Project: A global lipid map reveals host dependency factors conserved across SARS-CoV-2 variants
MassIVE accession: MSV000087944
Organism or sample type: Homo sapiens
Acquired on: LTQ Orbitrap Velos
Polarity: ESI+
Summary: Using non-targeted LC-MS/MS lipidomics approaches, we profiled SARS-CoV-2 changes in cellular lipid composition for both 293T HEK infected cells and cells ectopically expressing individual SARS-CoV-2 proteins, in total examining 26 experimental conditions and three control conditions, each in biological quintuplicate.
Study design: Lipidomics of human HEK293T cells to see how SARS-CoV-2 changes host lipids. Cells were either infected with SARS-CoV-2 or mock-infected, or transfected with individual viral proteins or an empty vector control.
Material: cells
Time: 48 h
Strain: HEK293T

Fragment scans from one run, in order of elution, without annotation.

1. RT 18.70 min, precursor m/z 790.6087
MZ | relative abundance
732.554 | 1000
184.075 | 588
649.576 | 157
605.534 | 102
524.389 | 48
506.518 | 36
733.188 | 30
591.682 | 13
504.441 | 11
606.554 | 10

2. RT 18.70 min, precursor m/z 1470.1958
MZ | relative abundance
915.697 | 1000
732.552 | 918
738.710 | 609
915.010 | 176
746.592 | 103
737.943 | 85
752.769 | 39
733.464 | 32
916.713 | 27
720.779 | 25

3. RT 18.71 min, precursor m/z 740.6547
MZ | relative abundance
184.074 | 1000
185.078 | 260
186.079 | 100
184.054 | 26
125.000 | 14
184.045 | 10

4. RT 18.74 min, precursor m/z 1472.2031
MZ | relative abundance
916.660 | 1000
733.561 | 814
739.672 | 666
917.609 | 602
732.524 | 507
734.586 | 415
915.740 | 406
738.714 | 348
740.679 | 298
747.531 | 100

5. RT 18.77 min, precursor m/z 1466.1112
MZ | relative abundance
733.571 | 1000
732.552 | 595
734.572 | 567
747.629 | 155
748.583 | 79
746.531 | 76
1407.097 | 55
916.665 | 49
915.572 | 42
917.530 | 25

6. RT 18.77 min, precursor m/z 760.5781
MZ | relative abundance
184.074 | 1000
185.078 | 225
577.566 | 213
186.079 | 77
701.559 | 77
146.983 | 32
125.000 | 18

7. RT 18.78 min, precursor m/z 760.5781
MZ | relative abundance
701.642 | 1000
184.063 | 692
185.073 | 128
700.858 | 82
577.624 | 38
186.072 | 36
702.365 | 28

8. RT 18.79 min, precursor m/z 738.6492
MZ | relative abundance
184.046 | 1000
185.053 | 149
721.782 | 148
720.996 | 17

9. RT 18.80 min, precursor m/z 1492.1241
MZ | relative abundance
733.561 | 1000
759.599 | 985
758.542 | 657
732.533 | 582
760.598 | 495
734.654 | 459
747.605 | 166
773.580 | 143
1433.047 | 136
772.583 | 96

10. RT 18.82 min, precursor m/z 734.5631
MZ | relative abundance
184.086 | 1000
185.101 | 287
186.102 | 120
482.409 | 28
350.387 | 14
385.477 | 13

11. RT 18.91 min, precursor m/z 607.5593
MZ | relative abundance
266.291 | 1000
265.285 | 913
267.295 | 422
268.296 | 300
532.572 | 223
247.204 | 223
248.253 | 216
322.338 | 150
135.108 | 148
321.317 | 110

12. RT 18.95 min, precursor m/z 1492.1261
MZ | relative abundance
759.619 | 1000
733.620 | 871
758.608 | 745
732.592 | 622
734.703 | 527
760.621 | 525
773.723 | 150
772.647 | 115
747.678 | 112
774.634 | 110

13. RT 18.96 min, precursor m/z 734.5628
MZ | relative abundance
184.024 | 1000
185.041 | 262
186.026 | 104
482.424 | 24

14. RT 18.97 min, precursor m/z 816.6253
MZ | relative abundance
758.656 | 1000
631.555 | 106
757.695 | 103
756.727 | 65
675.707 | 52
476.743 | 30
184.173 | 29
759.428 | 21
799.479 | 19
755.769 | 18

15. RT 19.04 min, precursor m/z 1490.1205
MZ | relative abundance
758.612 | 1000
732.619 | 969
772.635 | 152
746.609 | 147
941.795 | 54
915.800 | 50
1431.120 | 48
733.261 | 38
731.518 | 34
759.222 | 25

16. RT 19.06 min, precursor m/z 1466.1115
MZ | relative abundance
733.558 | 1000
732.573 | 681
734.554 | 539
747.594 | 145
746.575 | 90
748.571 | 79
916.653 | 65
1407.128 | 57
917.699 | 48
915.526 | 32

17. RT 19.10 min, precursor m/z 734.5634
MZ | relative abundance
184.033 | 1000
185.035 | 250
186.036 | 100
734.572 | 41
496.355 | 12

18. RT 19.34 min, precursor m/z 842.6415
MZ | relative abundance
784.596 | 1000
760.522 | 320
657.633 | 100
701.579 | 95
783.658 | 75
782.837 | 68
558.377 | 38
741.641 | 31
560.267 | 29
656.762 | 28

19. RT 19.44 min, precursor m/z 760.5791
MZ | relative abundance
184.074 | 1000
185.078 | 221
186.079 | 80
760.584 | 18
184.104 | 10

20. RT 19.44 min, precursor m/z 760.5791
MZ | relative abundance
184.018 | 1000
185.007 | 222
186.001 | 71
701.552 | 52
478.366 | 40
717.577 | 27
506.221 | 24
497.371 | 14
413.279 | 12
520.408 | 11

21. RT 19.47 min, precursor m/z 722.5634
MZ | relative abundance
184.074 | 1000
185.078 | 268
186.079 | 114
722.559 | 74
184.046 | 17
146.982 | 16
125.001 | 11
184.099 | 11

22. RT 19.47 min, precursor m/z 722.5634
MZ | relative abundance
184.071 | 1000
185.087 | 264
598.588 | 148
186.081 | 103
705.687 | 35
705.057 | 24
597.542 | 12

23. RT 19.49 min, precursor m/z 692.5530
MZ | relative abundance
184.074 | 1000
185.078 | 244
186.079 | 131
692.557 | 102
184.103 | 19
104.107 | 15

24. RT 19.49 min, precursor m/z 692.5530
MZ | relative abundance
184.088 | 1000
185.077 | 296
186.067 | 123
451.358 | 51
452.421 | 43
450.398 | 20
482.477 | 15
481.480 | 15

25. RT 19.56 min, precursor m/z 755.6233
MZ | relative abundance
184.041 | 1000
185.009 | 233
696.590 | 111
695.463 | 82
186.032 | 71
572.515 | 26
571.541 | 24
483.414 | 13

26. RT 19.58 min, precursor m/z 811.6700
MZ | relative abundance
753.636 | 1000
184.103 | 199
752.561 | 150
714.667 | 128
528.344 | 93
506.323 | 79
529.308 | 61
794.636 | 58
185.121 | 53
207.966 | 46

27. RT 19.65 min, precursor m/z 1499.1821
MZ | relative abundance
746.558 | 1000
753.627 | 894
760.565 | 133
767.660 | 129
752.863 | 104
936.722 | 56
1440.130 | 55
929.616 | 51
747.666 | 37
766.702 | 14

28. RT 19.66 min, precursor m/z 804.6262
MZ | relative abundance
746.615 | 1000
605.559 | 967
619.631 | 691
663.690 | 262
745.526 | 185
184.046 | 106
761.449 | 99
606.216 | 73
786.472 | 45
503.616 | 29

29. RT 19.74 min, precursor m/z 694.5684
MZ | relative abundance
184.075 | 1000
185.078 | 287
186.079 | 132
184.054 | 19
125.000 | 12
184.106 | 10

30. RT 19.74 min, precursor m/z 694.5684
MZ | relative abundance
184.044 | 1000
185.042 | 351
186.036 | 121
651.605 | 16
483.516 | 13

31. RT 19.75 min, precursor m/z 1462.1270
MZ | relative abundance
746.569 | 1000
716.502 | 957
760.531 | 146
730.560 | 122
1403.023 | 65
929.720 | 52
769.558 | 48
899.690 | 39
768.546 | 32
770.542 | 30

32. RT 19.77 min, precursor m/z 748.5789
MZ | relative abundance
364.357 | 1000
184.107 | 855
385.371 | 457
185.109 | 232
730.649 | 189
186.115 | 71
624.627 | 43
623.700 | 12
497.480 | 10

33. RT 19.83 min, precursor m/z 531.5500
MZ | relative abundance
271.314 | 1000
289.325 | 201
259.314 | 123
105.001 | 28
195.040 | 23
96.929 | 16
222.137 | 16
405.417 | 16
127.039 | 16
254.291 | 16

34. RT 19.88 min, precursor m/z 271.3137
MZ | relative abundance
81.958 | 1000
70.103 | 392
209.191 | 320
155.140 | 241
159.148 | 146
121.103 | 146
253.195 | 101
97.093 | 64
93.087 | 48

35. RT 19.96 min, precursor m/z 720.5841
MZ | relative abundance
184.074 | 1000
185.078 | 261
186.079 | 111
184.046 | 19
125.000 | 12
184.050 | 10

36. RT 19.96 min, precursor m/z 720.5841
MZ | relative abundance
184.069 | 1000
185.067 | 280
186.070 | 126
677.542 | 20
483.528 | 12

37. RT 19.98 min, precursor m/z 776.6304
MZ | relative abundance
391.303 | 1000
390.287 | 646
392.315 | 497
386.319 | 385
758.526 | 289
387.331 | 240
385.323 | 191
717.566 | 112
716.556 | 81
635.585 | 75

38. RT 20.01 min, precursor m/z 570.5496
MZ | relative abundance
225.256 | 1000
254.318 | 537
496.608 | 320
149.183 | 156
121.084 | 138
207.256 | 131
137.142 | 125
158.191 | 108
163.166 | 93
151.119 | 88

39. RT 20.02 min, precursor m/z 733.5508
MZ | relative abundance
164.009 | 1000
570.551 | 827
592.533 | 772
120.967 | 535
184.074 | 206
690.510 | 194
448.284 | 74
145.999 | 52
733.553 | 43
225.223 | 39

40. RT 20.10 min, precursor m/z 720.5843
MZ | relative abundance
184.074 | 1000
185.078 | 262
186.079 | 112
184.046 | 19
184.100 | 13
125.001 | 13

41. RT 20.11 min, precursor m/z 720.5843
MZ | relative abundance
184.067 | 1000
185.051 | 306
186.031 | 144
677.522 | 18
166.103 | 10

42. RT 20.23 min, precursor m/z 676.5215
MZ | relative abundance
312.263 | 1000
311.260 | 644
313.266 | 637
365.266 | 121
535.508 | 84
364.264 | 72
366.268 | 70
267.290 | 70
266.286 | 55
97.102 | 41

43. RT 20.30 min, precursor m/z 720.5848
MZ | relative abundance
184.074 | 1000
185.078 | 275
186.079 | 105
720.590 | 26
184.046 | 16
184.099 | 15

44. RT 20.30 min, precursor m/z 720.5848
MZ | relative abundance
184.027 | 1000
185.014 | 347
186.019 | 143

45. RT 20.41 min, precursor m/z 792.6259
MZ | relative abundance
651.603 | 1000
734.682 | 547
733.671 | 334
607.700 | 244
184.079 | 231
774.750 | 133
732.685 | 56
749.669 | 45
606.625 | 43
552.413 | 16

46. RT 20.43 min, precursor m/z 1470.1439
MZ | relative abundance
735.670 | 1000
734.655 | 725
736.654 | 515
749.687 | 164
748.666 | 104
750.684 | 80
918.732 | 58
1411.258 | 56
919.750 | 43
917.835 | 39

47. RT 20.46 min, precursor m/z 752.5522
MZ | relative abundance
365.273 | 1000
364.275 | 677
734.589 | 593
388.306 | 527
366.279 | 445
389.309 | 400
391.283 | 344
387.304 | 258
390.271 | 241
392.290 | 222

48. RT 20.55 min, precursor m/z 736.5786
MZ | relative abundance
184.074 | 1000
185.078 | 266
186.079 | 115
184.045 | 22
184.049 | 20
125.000 | 13

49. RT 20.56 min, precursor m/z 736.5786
MZ | relative abundance
184.026 | 1000
185.031 | 265
186.054 | 120
498.460 | 12

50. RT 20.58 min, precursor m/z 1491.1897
MZ | relative abundance
943.667 | 1000
760.584 | 826
731.545 | 573
774.657 | 89
942.471 | 36
914.545 | 28
745.623 | 24
1432.223 | 19
761.767 | 17
884.643 | 16

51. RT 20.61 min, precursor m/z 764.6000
MZ | relative abundance
184.074 | 1000
186.078 | 473
185.078 | 448
187.082 | 107
188.083 | 19
184.098 | 19
125.000 | 18

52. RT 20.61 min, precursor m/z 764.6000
MZ | relative abundance
184.064 | 1000
185.119 | 487
186.071 | 480
187.126 | 105
721.575 | 23
507.374 | 15
525.786 | 14

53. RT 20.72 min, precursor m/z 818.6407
MZ | relative abundance
760.693 | 1000
677.697 | 906
633.635 | 388
759.902 | 150
758.587 | 120
184.118 | 116
635.736 | 17
761.411 | 15
621.683 | 13
634.395 | 13

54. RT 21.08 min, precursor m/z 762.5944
MZ | relative abundance
184.074 | 1000
185.078 | 228
186.079 | 83
167.980 | 25
441.239 | 22
506.264 | 19
125.000 | 19
185.991 | 17
184.049 | 15
719.461 | 15

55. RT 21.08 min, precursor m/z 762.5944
MZ | relative abundance
184.032 | 1000
185.020 | 197
506.313 | 78
186.024 | 73
719.584 | 29
441.356 | 22
480.296 | 21
168.008 | 11
478.314 | 11

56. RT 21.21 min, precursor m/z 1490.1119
MZ | relative abundance
604.450 | 1000
744.806 | 399
786.863 | 216
633.551 | 197
745.515 | 121
787.802 | 111
885.705 | 107
746.548 | 96
704.517 | 57
772.829 | 52

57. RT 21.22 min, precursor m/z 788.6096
MZ | relative abundance
184.074 | 1000
185.078 | 216
186.079 | 61
125.000 | 13

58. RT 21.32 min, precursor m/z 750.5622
MZ | relative abundance
184.074 | 1000
185.078 | 233
186.079 | 99
146.982 | 31
164.009 | 21
125.000 | 17
707.499 | 17
120.967 | 16
626.524 | 16
604.538 | 15

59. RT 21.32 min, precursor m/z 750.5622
MZ | relative abundance
184.057 | 1000
706.522 | 306
626.587 | 304
185.075 | 220
707.622 | 185
625.557 | 182
392.316 | 83
387.404 | 61
663.493 | 55
186.170 | 43

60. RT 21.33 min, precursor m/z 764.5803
MZ | relative abundance
387.291 | 1000
102.128 | 218
378.278 | 169
184.074 | 151
361.275 | 112
280.301 | 68
93.070 | 37
404.294 | 36
95.086 | 34
121.102 | 29

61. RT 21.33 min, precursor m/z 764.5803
MZ | relative abundance
378.302 | 1000
387.323 | 515
404.321 | 203
746.593 | 186
361.306 | 42
184.051 | 29
623.591 | 27
663.436 | 14
510.319 | 11

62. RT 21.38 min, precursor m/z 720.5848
MZ | relative abundance
184.044 | 1000
185.034 | 243
186.049 | 114
479.379 | 48
480.464 | 41
579.615 | 27
478.314 | 16
481.349 | 14

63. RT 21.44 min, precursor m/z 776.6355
MZ | relative abundance
184.064 | 1000
185.085 | 275
392.334 | 143
733.597 | 85
186.115 | 78
385.332 | 45
652.701 | 44
758.662 | 41
732.538 | 40
413.484 | 17

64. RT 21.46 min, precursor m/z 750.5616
MZ | relative abundance
184.074 | 1000
185.078 | 260
186.079 | 107
146.982 | 24
707.496 | 24
164.009 | 20
125.000 | 16
387.291 | 16
462.335 | 14
120.966 | 14

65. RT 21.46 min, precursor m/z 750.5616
MZ | relative abundance
184.059 | 1000
185.092 | 253
707.625 | 242
626.607 | 226
364.259 | 223
392.401 | 204
609.492 | 156
706.534 | 128
387.384 | 118
732.629 | 98

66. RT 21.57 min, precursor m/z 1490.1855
MZ | relative abundance
745.640 | 1000
744.656 | 711
746.632 | 654
759.663 | 141
758.569 | 99
770.738 | 98
720.719 | 91
743.901 | 75
760.708 | 72
1431.266 | 60

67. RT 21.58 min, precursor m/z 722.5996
MZ | relative abundance
184.074 | 1000
185.078 | 269
186.078 | 102
125.000 | 14
184.103 | 12
184.098 | 12
722.597 | 11
104.107 | 11

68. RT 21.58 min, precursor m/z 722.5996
MZ | relative abundance
184.053 | 1000
185.057 | 311
186.065 | 121
484.409 | 10

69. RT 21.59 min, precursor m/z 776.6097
MZ | relative abundance
184.096 | 1000
392.361 | 962
385.365 | 411
758.663 | 241
185.093 | 188
732.679 | 81
733.626 | 59
186.089 | 47
652.680 | 21
731.862 | 21

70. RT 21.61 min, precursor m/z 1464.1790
MZ | relative abundance
720.615 | 1000
744.547 | 692
758.625 | 127
734.629 | 105
927.668 | 76
903.661 | 45
1405.313 | 43
742.563 | 20
745.285 | 14
718.698 | 11

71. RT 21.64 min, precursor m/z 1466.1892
MZ | relative abundance
720.565 | 1000
746.631 | 891
745.751 | 236
721.639 | 212
760.690 | 150
734.628 | 135
722.658 | 110
744.598 | 96
903.671 | 85
1407.225 | 84

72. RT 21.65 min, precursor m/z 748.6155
MZ | relative abundance
184.056 | 1000
705.540 | 626
185.082 | 240
186.082 | 82
607.571 | 80
386.410 | 50
625.684 | 37
483.328 | 29
465.336 | 14

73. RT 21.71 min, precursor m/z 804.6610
MZ | relative abundance
184.074 | 1000
663.535 | 640
164.009 | 356
185.077 | 247
386.277 | 224
146.982 | 193
186.079 | 183
387.283 | 166
385.278 | 160
120.967 | 156

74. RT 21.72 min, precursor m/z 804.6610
MZ | relative abundance
663.547 | 1000
745.571 | 972
761.558 | 971
419.343 | 615
619.675 | 421
605.606 | 389
420.312 | 381
418.360 | 378
746.692 | 378
386.303 | 234

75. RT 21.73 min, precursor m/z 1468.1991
MZ | relative abundance
747.621 | 1000
721.641 | 927
746.647 | 629
748.618 | 539
720.636 | 533
722.732 | 438
761.662 | 146
735.680 | 144
1409.179 | 128
760.604 | 99

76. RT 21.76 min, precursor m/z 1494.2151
MZ | relative abundance
747.671 | 1000
746.678 | 556
748.658 | 508
761.694 | 169
760.657 | 92
762.678 | 75
930.755 | 70
745.998 | 67
931.796 | 66
1435.336 | 50

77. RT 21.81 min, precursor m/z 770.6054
MZ | relative abundance
710.871 | 1000
711.619 | 165
709.823 | 105
184.055 | 69
629.601 | 57
564.572 | 13
586.620 | 10

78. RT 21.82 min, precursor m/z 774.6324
MZ | relative abundance
184.046 | 1000
731.530 | 198
185.057 | 185
186.111 | 38
633.675 | 29
509.416 | 12
651.596 | 12

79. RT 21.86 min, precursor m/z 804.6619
MZ | relative abundance
390.338 | 1000
415.389 | 522
786.627 | 169
663.695 | 66
523.427 | 33
746.666 | 28
663.046 | 22
538.380 | 19
745.538 | 16
464.490 | 13

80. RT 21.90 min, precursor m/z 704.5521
MZ | relative abundance
340.294 | 1000
341.297 | 634
339.291 | 620
365.265 | 111
267.288 | 107
266.285 | 98
184.075 | 97
364.264 | 92
95.086 | 64
366.268 | 63

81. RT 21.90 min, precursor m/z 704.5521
MZ | relative abundance
365.344 | 1000
364.353 | 642
366.349 | 610
686.643 | 433
340.368 | 326
341.381 | 247
339.340 | 186
392.404 | 57
391.365 | 55
390.413 | 45

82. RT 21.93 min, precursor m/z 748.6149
MZ | relative abundance
184.013 | 1000
185.001 | 264
186.008 | 125
168.021 | 14
565.705 | 14
705.539 | 14
704.523 | 13

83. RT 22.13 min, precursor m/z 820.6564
MZ | relative abundance
762.639 | 1000
761.594 | 462
679.681 | 108
760.723 | 94
184.042 | 78
635.602 | 64
777.570 | 59
802.660 | 32
637.674 | 28
633.691 | 15

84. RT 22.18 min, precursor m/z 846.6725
MZ | relative abundance
661.609 | 1000
788.590 | 710
183.976 | 211
578.410 | 65
786.689 | 28
684.636 | 27
705.549 | 12

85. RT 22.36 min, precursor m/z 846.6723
MZ | relative abundance
661.611 | 1000
788.643 | 586
705.640 | 509
787.833 | 68
786.583 | 41
662.453 | 22

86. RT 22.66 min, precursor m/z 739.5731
MZ | relative abundance
695.618 | 1000
696.600 | 727
558.625 | 618
264.317 | 494
559.661 | 351
576.668 | 227
577.654 | 173
265.316 | 110
560.628 | 99
400.319 | 90

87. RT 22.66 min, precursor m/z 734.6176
MZ | relative abundance
593.617 | 1000
184.096 | 154
636.629 | 120
555.538 | 80
537.589 | 53
494.458 | 36
313.387 | 35
614.750 | 34
493.507 | 17
554.492 | 16

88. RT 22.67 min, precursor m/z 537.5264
MZ | relative abundance
281.220 | 1000
297.219 | 374
263.229 | 286
225.188 | 255
141.149 | 182
239.169 | 177
127.149 | 154
155.138 | 147
169.066 | 132
282.229 | 120

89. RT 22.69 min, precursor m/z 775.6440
MZ | relative abundance
184.074 | 1000
185.078 | 168
651.592 | 150
634.586 | 56
677.557 | 48
186.079 | 48
146.982 | 36
650.589 | 28
120.966 | 23
184.097 | 21

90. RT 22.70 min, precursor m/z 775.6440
MZ | relative abundance
634.605 | 1000
651.642 | 574
184.020 | 408
717.626 | 395
677.609 | 326
650.683 | 282
632.596 | 263
633.788 | 260
733.621 | 217
716.688 | 107

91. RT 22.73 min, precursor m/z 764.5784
MZ | relative abundance
262.254 | 1000
184.074 | 338
164.009 | 288
721.519 | 261
120.967 | 165
264.270 | 121
280.265 | 114
623.541 | 101
250.255 | 93
185.078 | 90

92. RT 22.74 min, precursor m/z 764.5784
MZ | relative abundance
721.518 | 1000
584.602 | 476
262.233 | 330
602.623 | 207
184.022 | 114
586.620 | 70
623.564 | 64
583.866 | 54
264.217 | 41
641.621 | 41

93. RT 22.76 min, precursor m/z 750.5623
MZ | relative abundance
184.074 | 1000
185.078 | 243
707.502 | 137
164.009 | 131
186.079 | 115
120.967 | 78
609.525 | 55
626.579 | 39
587.538 | 32
146.982 | 31

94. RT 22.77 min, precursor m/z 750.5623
MZ | relative abundance
707.503 | 1000
184.015 | 842
626.623 | 333
185.001 | 195
625.580 | 178
609.655 | 140
185.991 | 81
732.605 | 67
364.287 | 60
706.703 | 58

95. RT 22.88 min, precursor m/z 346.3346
MZ | relative abundance
272.311 | 1000
254.318 | 471
121.093 | 219
135.112 | 206
149.113 | 109
253.321 | 78
93.053 | 67
123.145 | 58
150.098 | 56
136.091 | 47

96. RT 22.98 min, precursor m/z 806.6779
MZ | relative abundance
392.330 | 1000
415.358 | 549
788.639 | 324
421.357 | 288
497.391 | 237
420.381 | 178
422.341 | 153
418.320 | 117
665.730 | 96
386.358 | 95

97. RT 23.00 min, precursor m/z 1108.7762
MZ | relative abundance
1090.671 | 1000
604.543 | 330
770.708 | 163
928.806 | 101
771.622 | 78
1048.660 | 68
1075.875 | 65
824.526 | 64
605.188 | 61
1033.961 | 58

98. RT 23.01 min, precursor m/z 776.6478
MZ | relative abundance
184.028 | 1000
733.600 | 593
185.036 | 210
635.667 | 80
414.381 | 49
186.040 | 45
732.976 | 39
653.606 | 34
483.457 | 32
465.223 | 11

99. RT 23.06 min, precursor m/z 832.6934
MZ | relative abundance
418.325 | 1000
774.630 | 508
691.591 | 465
415.276 | 412
773.691 | 276
814.675 | 202
523.381 | 167
647.709 | 150
772.891 | 137
492.412 | 122

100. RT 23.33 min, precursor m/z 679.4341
MZ | relative abundance
623.426 | 1000
567.303 | 654
622.760 | 296
662.489 | 244
661.571 | 158
511.320 | 102
566.145 | 64
621.667 | 32
536.522 | 15
291.302 | 12

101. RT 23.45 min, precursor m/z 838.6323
MZ | relative abundance
146.983 | 1000
655.563 | 556
633.585 | 424
654.610 | 368
779.558 | 175
778.603 | 134
653.607 | 111
838.634 | 67
467.256 | 42
652.604 | 31

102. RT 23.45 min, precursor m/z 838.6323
MZ | relative abundance
779.897 | 1000
778.849 | 426
655.639 | 142
777.879 | 72
654.798 | 17
633.662 | 10

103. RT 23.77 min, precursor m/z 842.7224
MZ | relative abundance
766.636 | 1000
784.631 | 384
183.994 | 304
604.649 | 156
622.657 | 105
783.683 | 100
782.702 | 86
799.656 | 68
765.036 | 22
657.658 | 20

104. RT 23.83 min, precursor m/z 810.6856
MZ | relative abundance
146.983 | 1000
627.604 | 682
751.579 | 559
184.074 | 404
626.590 | 341
605.543 | 275
262.254 | 203
647.601 | 184
164.009 | 168
669.577 | 148

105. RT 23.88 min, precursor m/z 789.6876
MZ | relative abundance
184.035 | 1000
771.684 | 67
648.633 | 66
665.597 | 45
185.008 | 24
643.582 | 17
729.677 | 12
770.758 | 11

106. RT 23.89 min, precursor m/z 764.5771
MZ | relative abundance
640.620 | 1000
639.588 | 530
617.587 | 339
618.670 | 322
746.545 | 141
745.680 | 122
623.542 | 86
721.570 | 61
184.025 | 60
644.673 | 37

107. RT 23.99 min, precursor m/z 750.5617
MZ | relative abundance
184.074 | 1000
750.551 | 377
185.078 | 297
626.590 | 260
186.080 | 76
324.060 | 60
146.983 | 57
601.080 | 57
387.292 | 56
149.029 | 56

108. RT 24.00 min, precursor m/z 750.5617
MZ | relative abundance
626.654 | 1000
184.008 | 388
707.533 | 313
364.272 | 175
732.616 | 166
663.455 | 132
692.678 | 113
731.963 | 101
390.392 | 99
185.030 | 92

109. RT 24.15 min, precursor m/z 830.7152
MZ | relative abundance
184.074 | 1000
185.078 | 187
186.078 | 58
167.980 | 27
125.000 | 23
786.547 | 16
787.558 | 15
185.991 | 12
104.107 | 10

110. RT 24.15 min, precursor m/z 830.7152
MZ | relative abundance
184.030 | 1000
787.649 | 432
185.034 | 237
668.737 | 174
786.734 | 80
689.595 | 67
186.039 | 44
707.646 | 32
812.801 | 32
771.600 | 30

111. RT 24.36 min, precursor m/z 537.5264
MZ | relative abundance
281.190 | 1000
297.263 | 554
263.253 | 518
225.257 | 424
155.095 | 289
239.263 | 282
141.044 | 274
169.122 | 263
127.140 | 220
99.066 | 200

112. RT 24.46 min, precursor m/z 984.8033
MZ | relative abundance
838.817 | 1000
966.737 | 820
924.775 | 518
840.812 | 491
925.788 | 402
967.577 | 252
642.873 | 251
866.614 | 242
838.095 | 230
434.524 | 229

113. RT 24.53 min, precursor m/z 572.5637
MZ | relative abundance
572.568 | 1000
555.544 | 313
554.656 | 199
537.746 | 96
514.706 | 83
513.425 | 81
243.271 | 53
173.134 | 53
386.309 | 46
239.250 | 46

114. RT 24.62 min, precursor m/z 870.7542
MZ | relative abundance
794.745 | 1000
812.687 | 303
632.679 | 193
794.122 | 188
812.029 | 172
184.053 | 127
650.576 | 116
870.759 | 52
813.355 | 15
810.429 | 14

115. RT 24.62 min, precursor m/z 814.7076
MZ | relative abundance
184.074 | 1000
265.273 | 167
264.268 | 161
266.277 | 65
185.077 | 63
634.654 | 52
772.337 | 41
251.042 | 33
702.501 | 32
233.901 | 30

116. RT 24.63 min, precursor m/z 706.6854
MZ | relative abundance
184.074 | 1000
580.364 | 128
595.424 | 71
113.120 | 67
549.014 | 65
537.669 | 65
212.040 | 64
238.205 | 60
371.830 | 58
189.822 | 58

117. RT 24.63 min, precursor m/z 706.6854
MZ | relative abundance
688.721 | 1000
580.414 | 996
184.084 | 520
630.829 | 504
646.668 | 241
648.702 | 205
689.614 | 180
670.531 | 132
354.728 | 117
662.752 | 112

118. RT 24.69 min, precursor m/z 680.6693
MZ | relative abundance
662.566 | 1000
663.480 | 581
604.715 | 359
623.021 | 149
330.340 | 141
620.616 | 129
644.737 | 81
624.503 | 72
438.267 | 64
422.186 | 63
